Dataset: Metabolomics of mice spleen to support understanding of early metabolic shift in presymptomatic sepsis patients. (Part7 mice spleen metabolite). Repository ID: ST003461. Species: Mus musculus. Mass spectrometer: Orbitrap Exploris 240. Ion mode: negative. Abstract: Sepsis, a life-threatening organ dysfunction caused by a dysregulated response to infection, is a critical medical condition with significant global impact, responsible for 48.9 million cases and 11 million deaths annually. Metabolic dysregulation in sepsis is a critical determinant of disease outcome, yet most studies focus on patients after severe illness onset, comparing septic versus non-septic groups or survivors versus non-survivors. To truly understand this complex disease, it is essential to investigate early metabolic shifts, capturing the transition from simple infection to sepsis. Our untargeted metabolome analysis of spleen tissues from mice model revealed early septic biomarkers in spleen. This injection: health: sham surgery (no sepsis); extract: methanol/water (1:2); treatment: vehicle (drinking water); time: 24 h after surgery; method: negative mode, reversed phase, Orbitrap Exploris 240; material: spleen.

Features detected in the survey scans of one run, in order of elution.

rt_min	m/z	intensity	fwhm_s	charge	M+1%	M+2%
6.64	513.267	1.2e5	3	-	-	-
6.64	468.210	8.4e4	3	-	-	-
6.64	451.220	7.8e4	3	-	-	-
6.65	259.130	3.6e5	5	-	-	-
6.65	100.934	3.1e5	3	-	-	-
6.65	827.394	1.8e5	3	2	84	-
6.65	390.204	1.6e5	5	-	-	-
6.66	360.196	2.7e5	3	-	-	-
6.66	292.130	2.5e5	3	-	-	-
6.66	279.084	2.1e5	3	-	-	-
6.66	316.188	1.9e5	3	-	-	-
6.66	440.202	1.6e5	3	-	-	-
6.66	414.186	1.3e5	3	-	-	-
6.66	260.104	1.0e5	3	-	-	-
6.66	474.189	8.5e4	3	-	-	-
6.66	357.178	5.6e4	3	-	-	-
6.67	391.220	4.0e5	3	-	-	-
6.67	598.271	3.8e5	3	1	22	-
6.67	520.255	3.1e5	3	1	23	31
6.67	241.119	2.7e5	3	-	-	-
6.67	484.278	2.7e5	3	-	-	-
6.67	494.223	2.1e5	3	-	-	-
6.67	547.274	1.9e5	3	-	-	-
6.67	380.230	1.6e5	5	-	-	-
6.67	791.875	1.2e5	3	2	82	-
6.67	159.066	1.0e5	3	-	-	-
6.67	573.764	1.0e5	3	-	-	-
6.67	543.261	1.0e5	3	-	-	-
6.67	396.212	9.9e4	3	-	-	-
6.67	441.235	9.9e4	3	-	-	-
6.67	441.176	9.6e4	3	-	-	-
6.67	792.474	7.9e4	3	-	-	-
6.67	112.989	7.8e4	8	-	-	-
6.67	418.120	7.3e4	3	-	-	-
6.67	464.199	6.2e4	2	-	-	-
6.67	406.199	5.7e4	3	-	-	-
6.68	954.802	2.7e5	3	3	157	-
6.68	344.183	1.8e5	3	1	13	-
6.68	570.386	8.4e4	2	-	-	-
6.69	357.164	4.1e5	3	1	15	-
